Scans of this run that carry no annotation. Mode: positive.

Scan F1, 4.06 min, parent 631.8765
# mz, int
89.060, 999
177.111, 732
133.085, 637
155.098, 423
124.080, 380
221.139, 246
199.126, 224
144.075, 174
254.143, 171
232.137, 154
117.091, 148
146.094, 137
87.043, 134
276.151, 128
80.055, 123
168.106, 111
243.142, 108
210.117, 107
188.100, 105
266.164, 101
102.068, 98
267.177, 94

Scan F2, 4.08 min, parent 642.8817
# mz, int
89.059, 999
133.088, 884
177.113, 690
155.098, 385
87.045, 309
221.135, 274
199.127, 271
124.079, 203
102.068, 162
243.153, 138
188.104, 125
146.094, 118
301.842, 101
168.107, 93
210.115, 87
177.052, 85
254.142, 82
265.173, 82
570.319, 82
219.119, 81
118.092, 80
144.075, 78

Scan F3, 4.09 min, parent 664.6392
# mz, int
89.060, 999
133.085, 740
177.112, 704
166.091, 259
168.101, 247
622.025, 235
221.137, 224
276.157, 202
134.086, 188
254.142, 188
210.112, 185
124.080, 160
309.190, 154
188.104, 150
146.096, 148
117.090, 145
87.042, 140
243.151, 129
232.135, 124
328.673, 114
298.161, 112
664.631, 112

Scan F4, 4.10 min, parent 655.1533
# mz, int
337.105, 999
338.110, 838
133.086, 357
89.060, 345
177.110, 281
199.125, 204
221.137, 133
102.067, 131
124.082, 97
339.109, 92
155.101, 78
219.121, 77
146.091, 60
265.166, 52
338.072, 49
117.095, 47
87.046, 47
168.110, 44
188.102, 44
80.056, 44
309.183, 43
210.115, 42

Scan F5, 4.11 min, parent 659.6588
# mz, int
89.060, 999
133.085, 920
177.113, 630
146.093, 477
166.089, 473
102.066, 405
87.043, 343
210.115, 340
188.104, 304
243.148, 287
221.147, 278
155.097, 268
80.056, 248
199.123, 248
124.081, 242
265.164, 219
250.155, 202
134.087, 193
168.109, 183
243.929, 170
571.267, 166
294.858, 163

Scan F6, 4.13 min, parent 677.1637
# mz, int
365.137, 999
337.101, 390
89.061, 285
133.086, 259
177.111, 216
243.151, 134
366.141, 122
338.108, 88
221.139, 83
87.042, 70
102.066, 60
166.092, 60
155.098, 55
80.055, 53
168.107, 52
309.194, 52
131.069, 49
221.109, 43
199.110, 41
291.192, 38
124.063, 35
107.066, 33

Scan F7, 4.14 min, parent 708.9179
# mz, int
89.060, 999
133.086, 982
177.113, 543
221.137, 345
155.100, 254
199.126, 247
188.102, 239
365.137, 207
243.150, 203
708.909, 194
232.130, 178
87.046, 156
144.078, 142
146.089, 140
210.117, 133
175.096, 132
222.144, 131
113.058, 115
131.070, 106
102.069, 103
706.448, 100
168.103, 97

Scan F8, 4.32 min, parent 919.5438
# mz, int
133.083, 999
89.058, 992
221.134, 919
177.111, 599
124.079, 439
87.042, 391
243.151, 381
917.026, 335
175.094, 292
166.086, 287
155.098, 224
309.188, 208
102.068, 203
168.103, 188
265.160, 171
916.782, 166
143.063, 164
210.120, 164
917.290, 154
582.360, 138
199.118, 130
917.534, 125

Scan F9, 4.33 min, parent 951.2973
# mz, int
133.084, 999
89.059, 863
177.108, 557
87.042, 247
265.159, 210
144.074, 191
124.079, 188
949.547, 177
309.188, 168
131.069, 164
221.131, 147
243.146, 147
210.114, 130
113.057, 123
166.086, 123
949.038, 117
951.286, 109
949.271, 96
155.095, 95
945.300, 95
948.811, 95
948.571, 92

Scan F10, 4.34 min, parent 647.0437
# mz, int
133.083, 999
89.058, 902
177.109, 608
124.079, 407
221.134, 290
146.091, 278
102.066, 276
155.097, 206
87.042, 198
80.054, 189
199.121, 174
337.098, 172
168.104, 153
117.089, 150
166.087, 146
144.074, 145
243.148, 114
188.099, 111
190.116, 109
265.159, 94
232.124, 90
210.114, 88

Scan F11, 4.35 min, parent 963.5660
# mz, int
133.082, 999
89.057, 844
87.044, 434
221.134, 333
177.108, 326
265.159, 307
175.095, 263
190.120, 213
210.109, 204
963.556, 169
124.078, 145
115.070, 143
961.794, 141
661.381, 138
146.091, 136
222.138, 129
371.224, 129
962.050, 127
155.096, 122
959.571, 122
441.267, 120
142.935, 117

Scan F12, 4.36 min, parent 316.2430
# mz, int
149.056, 999
150.059, 117
316.243, 100
105.032, 74
85.027, 60

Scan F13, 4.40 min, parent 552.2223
# mz, int
89.059, 999
529.208, 922
133.085, 679
177.110, 632
102.066, 629
124.079, 416
146.093, 414
80.054, 295
155.099, 261
221.135, 261
511.197, 252
413.233, 234
87.046, 217
166.087, 196
168.104, 187
530.206, 181
188.100, 172
431.245, 169
395.229, 149
190.117, 140
493.187, 133
164.101, 126

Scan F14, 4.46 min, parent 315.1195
# mz, int
149.058, 999
150.061, 138
105.033, 100

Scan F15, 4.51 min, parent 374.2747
# mz, int
355.261, 999
356.261, 292
374.277, 194
239.177, 108
337.252, 98
145.100, 86
245.153, 72
254.200, 70
199.146, 67
119.085, 65
213.161, 58
247.167, 57
227.182, 49
159.116, 49
185.131, 49
357.270, 41
157.100, 41
255.204, 37
211.145, 35
147.115, 35
131.084, 33
133.098, 33

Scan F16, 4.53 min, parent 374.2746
# mz, int
355.261, 999
356.263, 279
239.178, 81
245.152, 81
374.275, 81
337.250, 63
213.163, 62
159.115, 54
145.100, 51
254.200, 48
199.146, 43
357.268, 39
185.131, 36
171.115, 33
227.178, 33
119.084, 32
319.240, 28
227.141, 28
255.209, 27
131.085, 25
273.184, 24
133.101, 23

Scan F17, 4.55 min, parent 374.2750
# mz, int
355.261, 999
356.265, 264
245.153, 84
239.176, 76
254.200, 61
199.146, 60
145.101, 55
337.252, 55
374.273, 51
357.265, 39
213.162, 39
159.117, 36
211.148, 29
185.132, 29
131.085, 29
255.204, 29
273.185, 27
171.116, 26
187.144, 24
133.098, 23
147.117, 23
319.238, 22

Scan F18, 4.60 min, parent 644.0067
# mz, int
644.006, 999
144.076, 210
177.118, 205
337.105, 183
89.059, 162
199.127, 162
265.155, 137
133.083, 129
592.589, 109
579.839, 104
463.250, 101
631.598, 96
581.856, 94
336.935, 91
602.015, 89
560.594, 86
101.070, 81
147.039, 79
117.098, 76
370.963, 76
521.011, 76
99.975, 74

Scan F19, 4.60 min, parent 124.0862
# mz, int
124.086, 999
124.049, 108
123.056, 76
123.088, 42

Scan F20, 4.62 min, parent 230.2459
# mz, int
230.247, 999
105.032, 119
209.058, 104
153.126, 101
179.007, 96
177.007, 74
109.102, 69
177.040, 62
133.972, 57
198.012, 57
227.976, 57
173.018, 54
215.026, 45

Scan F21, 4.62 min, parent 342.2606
# mz, int
163.074, 999
342.264, 321
105.033, 209
240.236, 180
340.110, 126
164.082, 112
105.916, 48
85.027, 45
163.152, 45
175.145, 45
299.745, 44
299.975, 42
157.050, 40
231.983, 40
164.050, 38
106.039, 37
136.952, 37
241.239, 35
239.905, 34
296.197, 34
114.915, 33
204.173, 33

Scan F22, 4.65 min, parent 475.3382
# mz, int
475.342, 999
80.950, 163
215.030, 102
212.119, 95
457.128, 95
413.233, 91
177.122, 86
365.168, 84
163.117, 79
383.337, 74
247.145, 70
105.027, 67
293.132, 67
366.122, 67
432.297, 67
467.264, 67
473.238, 67
299.107, 65
408.996, 65
155.091, 63
219.180, 63
418.066, 63

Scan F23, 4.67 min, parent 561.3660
# mz, int
561.359, 999
431.250, 195
337.098, 92
143.066, 90
412.497, 70
264.884, 66
369.338, 66
516.017, 64
521.238, 64
248.955, 62
255.029, 62
476.111, 62
266.120, 59
283.170, 59
433.180, 59
523.486, 59
301.113, 57
357.230, 57
441.247, 57
523.635, 57
543.187, 57
97.097, 55

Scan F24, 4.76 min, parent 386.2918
# mz, int
351.017, 999
365.150, 896
276.322, 871
183.031, 743
95.081, 666
384.136, 666
179.087, 640
147.125, 614
257.227, 614
109.102, 589
337.804, 589
138.958, 563
244.924, 563
353.172, 563
368.338, 563
367.347, 538
83.080, 512
99.081, 512
129.077, 512
203.059, 512
283.247, 512
294.976, 512

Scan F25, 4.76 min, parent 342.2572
# mz, int
163.074, 999
105.033, 201
85.027, 115
298.123, 93
164.081, 86
187.142, 84
97.064, 79
240.238, 79
336.095, 79
163.150, 77
251.006, 77
340.109, 77
95.086, 75
164.119, 72
325.267, 66
308.176, 63
283.072, 61
81.069, 59
101.061, 56
223.155, 56
241.236, 56
340.136, 56

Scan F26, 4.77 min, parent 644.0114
# mz, int
644.011, 999
133.085, 102
292.848, 91
640.999, 77
199.120, 70
640.654, 68
243.971, 65
174.062, 63
622.028, 63
364.955, 61
365.152, 61
641.498, 61
104.006, 59
549.060, 59
554.835, 57
558.192, 57
591.516, 57
609.305, 56
124.086, 54
247.118, 54
517.317, 54
265.059, 52

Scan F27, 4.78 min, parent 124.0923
# mz, int
83.062, 999
84.962, 564
84.057, 500
99.949, 403

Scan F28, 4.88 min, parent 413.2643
# mz, int
413.260, 999
301.099, 98
301.142, 98
379.323, 96
344.688, 91
370.981, 86
367.008, 75
212.191, 70
258.966, 70
311.948, 70
399.317, 70
410.312, 70
367.724, 65
411.187, 65
123.092, 63
410.278, 63
263.078, 60
367.221, 60
373.282, 60
411.002, 60
182.066, 58
313.245, 58

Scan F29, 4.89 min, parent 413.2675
# mz, int
413.270, 999
320.994, 114
411.172, 102
411.047, 96
266.283, 90
373.744, 90
389.114, 90
398.285, 87
246.933, 84
356.281, 84
396.230, 81
179.014, 78
230.027, 78
281.007, 78
261.064, 75
283.088, 75
401.340, 75
195.025, 72
382.009, 72
218.045, 69
101.067, 66
107.087, 66

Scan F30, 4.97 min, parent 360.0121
# mz, int
163.076, 999
105.032, 291
293.154, 123
186.059, 110
239.160, 103
77.005, 99
201.111, 89
323.242, 89
342.253, 89
278.148, 86
341.235, 82
183.008, 79
265.136, 79
250.252, 75
247.081, 72
269.176, 72
135.039, 68
178.015, 68
329.174, 68
339.067, 68
358.227, 62
221.082, 58

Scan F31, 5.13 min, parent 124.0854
# mz, int
124.087, 999
123.091, 130
124.040, 130
124.067, 56

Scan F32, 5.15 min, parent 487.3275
# mz, int
487.328, 999
393.118, 132
301.029, 130
149.061, 124
162.111, 107
405.023, 101
445.273, 98
485.277, 98
261.057, 95
222.943, 92
443.067, 92
467.019, 92
444.137, 86
116.081, 83
161.135, 81
197.009, 81
368.153, 81
427.122, 81
303.081, 78
397.263, 78
411.215, 78
467.223, 78

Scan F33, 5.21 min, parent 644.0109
# mz, int
644.021, 999
589.012, 124
149.061, 111
600.966, 108
174.993, 104
86.097, 101
276.125, 101
334.090, 98
355.274, 98
335.095, 94
337.107, 91
519.989, 91
613.783, 91
149.029, 87
270.055, 87
306.966, 87
259.087, 84
89.060, 81
224.992, 81
630.663, 81
158.109, 77
196.025, 77

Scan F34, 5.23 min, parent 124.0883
# mz, int
124.086, 999
112.038, 45
83.066, 44
114.969, 33
107.056, 30

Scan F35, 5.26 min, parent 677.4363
# mz, int
365.135, 999
337.101, 297
366.138, 175
338.113, 92
215.020, 36
117.091, 35
520.538, 31
675.350, 31
149.058, 29
424.235, 27
493.149, 23
361.101, 22
470.055, 22
539.522, 22
616.296, 22
279.152, 22
360.991, 22
557.716, 22
168.063, 21
411.077, 21
504.239, 21
660.614, 21

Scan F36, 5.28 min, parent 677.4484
# mz, int
365.134, 999
337.105, 450
677.447, 232
338.105, 162
366.141, 149
344.294, 40
367.135, 37
199.124, 36
184.084, 36
341.346, 33
298.163, 31
389.115, 30
622.039, 29
163.077, 28
337.029, 28
339.111, 28
434.949, 28
284.980, 27
337.196, 27
674.194, 26
342.209, 25
519.325, 25

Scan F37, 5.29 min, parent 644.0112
# mz, int
644.012, 999
640.203, 139
494.015, 108
599.643, 105
580.842, 102
491.136, 99
356.265, 93
109.028, 90
307.158, 90
222.127, 87
483.541, 87
317.061, 84
445.223, 84
502.295, 84
472.188, 80
615.262, 77
135.005, 74
368.886, 74
513.307, 74
516.603, 74
131.075, 71
331.149, 71

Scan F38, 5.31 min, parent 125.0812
# mz, int
125.082, 999
84.959, 255
84.946, 182
84.046, 106
102.975, 101
108.045, 96
102.965, 86
107.059, 86

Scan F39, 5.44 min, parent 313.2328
# mz, int
149.059, 999
105.033, 118
313.232, 110
150.063, 56
311.155, 30
214.099, 24
97.100, 20
149.028, 20
149.132, 20

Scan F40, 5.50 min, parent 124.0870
# mz, int
124.087, 999
83.063, 143
84.044, 105

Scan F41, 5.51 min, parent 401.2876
# mz, int
401.286, 999
399.310, 258
357.000, 99
378.006, 90
175.060, 84
173.139, 80
133.105, 76
383.328, 69
149.056, 67
187.020, 67
377.004, 67
217.082, 63
203.925, 61
203.976, 59
243.973, 59
361.102, 59
399.060, 59
105.032, 57
203.132, 57
267.956, 57
177.963, 55
384.328, 55

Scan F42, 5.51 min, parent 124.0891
# mz, int
124.087, 999
83.064, 71
83.050, 31

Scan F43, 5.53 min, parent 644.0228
# mz, int
644.016, 999
337.105, 152
641.905, 94
600.202, 90
527.569, 71
489.219, 67
217.961, 65
252.280, 65
599.041, 63
337.046, 61
339.108, 60
433.323, 58
589.218, 56
642.163, 56
232.169, 54
307.332, 54
87.079, 52
372.108, 52
80.054, 48
211.969, 48
265.149, 48
446.210, 48

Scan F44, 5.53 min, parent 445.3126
# mz, int
445.314, 999
443.333, 103
288.263, 94
179.071, 84
427.033, 80
382.007, 77
146.110, 75
345.121, 70
409.263, 68
335.189, 56
422.074, 54
405.879, 51
442.295, 51
243.020, 49
258.982, 49
431.817, 49
353.162, 47
127.110, 44
162.080, 44
344.996, 44
425.116, 44
407.049, 42

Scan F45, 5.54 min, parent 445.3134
# mz, int
445.314, 999
143.001, 80
159.092, 80
245.155, 80
303.154, 80
217.030, 75
149.021, 70
357.023, 70
443.302, 70
203.142, 67
262.956, 67
384.218, 67
165.027, 65
311.284, 62
315.093, 62
195.066, 60
205.071, 60
284.829, 57
407.045, 54
265.260, 52
331.229, 52
399.059, 52

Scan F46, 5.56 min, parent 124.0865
# mz, int
124.087, 999
107.062, 26

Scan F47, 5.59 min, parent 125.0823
# mz, int
84.960, 999
107.065, 534
108.042, 482
84.058, 465
102.974, 362
120.962, 345

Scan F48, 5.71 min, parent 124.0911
# mz, int
124.086, 999
124.036, 178
123.091, 139
123.050, 48
123.963, 40

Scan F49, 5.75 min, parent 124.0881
# mz, int
124.088, 999
84.054, 31
83.061, 22

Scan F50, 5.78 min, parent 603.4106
# mz, int
603.408, 999
341.303, 162
184.926, 122
261.057, 106
523.364, 100
546.107, 100
337.100, 97
583.432, 94
597.279, 94
323.065, 91
337.207, 91
391.690, 91
601.291, 87
144.102, 84
557.276, 84
221.130, 81
396.933, 81
560.570, 81
470.472, 78
530.202, 78
601.373, 78
141.002, 75

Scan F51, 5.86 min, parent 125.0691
# mz, int
84.959, 999
84.045, 366
120.980, 175

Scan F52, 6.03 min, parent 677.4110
# mz, int
365.135, 999
337.104, 551
677.409, 331
366.140, 200
338.110, 137
365.069, 60
596.263, 55
631.402, 48
537.484, 35
138.056, 29
413.126, 29
177.985, 27
535.469, 25
181.029, 23
352.904, 23
484.853, 23
539.520, 23
399.000, 22
417.088, 22
183.056, 21
184.071, 21
339.111, 21

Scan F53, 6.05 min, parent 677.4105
# mz, int
365.135, 999
337.106, 390
677.406, 251
366.137, 150
631.416, 57
537.492, 51
338.109, 43
602.058, 34
573.359, 31
585.412, 31
622.052, 27
655.329, 27
262.890, 26
190.121, 25
264.283, 25
639.000, 25
104.107, 24
164.921, 24
675.368, 23
307.091, 22
315.171, 22
243.918, 21

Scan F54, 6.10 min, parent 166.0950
# mz, int
124.088, 999
84.960, 165
84.043, 121
124.061, 101
108.055, 91
162.009, 69
107.064, 62

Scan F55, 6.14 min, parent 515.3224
# mz, int
515.319, 999
459.250, 978
104.108, 558
313.271, 554
405.015, 166
337.102, 159
513.225, 138
474.049, 113
313.237, 106
139.113, 99
318.979, 99
513.765, 99
213.053, 92
125.057, 88
330.917, 88
512.404, 88
513.383, 88
108.055, 85
146.960, 85
301.126, 85
362.302, 85
460.249, 85

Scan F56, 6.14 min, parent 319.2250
# mz, int
319.223, 999
150.063, 145
149.054, 97
269.146, 79
130.048, 76
177.078, 76
189.039, 74
140.997, 66
256.025, 63
198.847, 60
206.119, 60
203.083, 58
293.129, 55
105.044, 50
230.192, 47
251.176, 47
163.147, 42
184.068, 42
253.201, 42

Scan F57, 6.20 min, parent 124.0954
# mz, int
107.062, 999
83.063, 908
84.040, 696

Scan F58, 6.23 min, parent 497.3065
# mz, int
184.073, 999
104.107, 353
124.999, 85
478.327, 66
313.272, 54
185.075, 48
86.097, 40
105.112, 34
258.110, 27

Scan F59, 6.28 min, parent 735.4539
# mz, int
735.454, 999
689.481, 191
423.784, 92
495.259, 89
369.307, 81
523.470, 81
631.417, 81
478.296, 78
511.292, 78
690.381, 78
184.079, 73
284.160, 73
136.075, 70
268.095, 70
518.349, 67
519.262, 67
195.102, 65
223.148, 62
423.319, 62
439.166, 62
573.264, 62
391.211, 59

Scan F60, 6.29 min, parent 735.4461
# mz, int
735.453, 999
689.436, 148
650.183, 90
724.624, 83
174.981, 76
395.253, 72
732.494, 72
241.072, 69
425.773, 69
356.289, 67
141.089, 65
177.116, 63
631.296, 63
631.398, 63
633.861, 63
168.075, 60
421.244, 60
731.438, 60
125.004, 58
285.075, 58
719.845, 56
388.926, 54

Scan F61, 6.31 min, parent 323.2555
# mz, int
323.254, 999
283.264, 358
265.255, 189
149.128, 135
321.233, 97
119.038, 78
321.217, 72
321.169, 67
257.178, 65
276.043, 65
111.112, 59
284.277, 59
218.070, 57
147.113, 53
95.087, 50
277.093, 50
215.047, 44
83.086, 42
115.119, 42
321.132, 42
99.076, 40
220.924, 40

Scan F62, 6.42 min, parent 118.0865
# mz, int
118.086, 999
118.121, 131

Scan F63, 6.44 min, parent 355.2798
# mz, int
355.285, 999
95.021, 115
91.920, 112
121.099, 99
327.898, 96
97.994, 90
311.190, 90
90.979, 87
149.097, 87
191.027, 84
310.158, 84
314.341, 84
334.988, 84
330.922, 81
337.256, 78
121.064, 71
220.931, 68
187.026, 65
271.171, 62
331.312, 59
227.052, 56
237.958, 53

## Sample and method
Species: Homo sapiens
Acquired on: impact
Extract: ethanol-water (9:1)
Method: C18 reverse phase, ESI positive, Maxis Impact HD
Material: feces
Time: day 6
Clinical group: healthy
Dataset: Malawi Legume Study
Repository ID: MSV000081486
